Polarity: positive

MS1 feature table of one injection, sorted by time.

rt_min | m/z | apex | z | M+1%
1.40 | 143.949 | 9.6e0 | - | -
1.40 | 154.977 | 7.1e0 | - | -
1.41 | 133.033 | 8.9e1 | - | -
1.41 | 118.946 | 6.1e0 | - | -
1.42 | 107.957 | 5.1e0 | - | -
1.43 | 113.965 | 2.7e1 | - | -
1.45 | 263.023 | 1.4e1 | - | -
1.45 | 102.055 | 4.1e0 | - | -
1.45 | 102.089 | 1.2e1 | - | -
1.46 | 461.963 | 8.1e1 | - | -
1.46 | 203.054 | 1.1e1 | - | -
1.47 | 113.023 | 8.2e1 | - | -
1.47 | 405.983 | 8.2e1 | - | -
1.47 | 143.035 | 7.5e1 | - | -
1.47 | 141.021 | 7.4e1 | - | -
1.48 | 450.972 | 6.3e1 | - | -
1.49 | 322.084 | 7.5e1 | - | -
1.49 | 247.140 | 3.0e1 | - | -
1.49 | 163.115 | 4.1e0 | - | -
1.50 | 111.008 | 6.9e1 | - | -
1.50 | 440.975 | 6.4e1 | - | -
1.50 | 643.144 | 1.6e1 | - | -
1.50 | 116.081 | 1.1e1 | - | -
1.50 | 127.043 | 8.1e0 | - | -
1.51 | 175.023 | 3.5e1 | - | -
1.51 | 157.018 | 6.7e1 | - | -
1.51 | 294.056 | 7.1e0 | - | -
1.52 | 348.075 | 4.2e1 | - | -
1.52 | 115.963 | 8.1e0 | - | -
1.53 | 116.065 | 8.1e0 | - | -
1.54 | 292.967 | 5.1e0 | - | -
1.55 | 153.041 | 1.1e1 | - | -
1.56 | 158.969 | 4.0e1 | - | -
1.56 | 644.153 | 5.1e0 | - | -
1.56 | 117.933 | 9.8e0 | - | -
1.56 | 380.016 | 4.1e0 | - | -
1.57 | 128.955 | 4.2e1 | - | -
1.57 | 130.971 | 3.4e1 | - | -
1.57 | 101.025 | 9.0e0 | - | -
1.58 | 277.041 | 1.6e1 | - | -
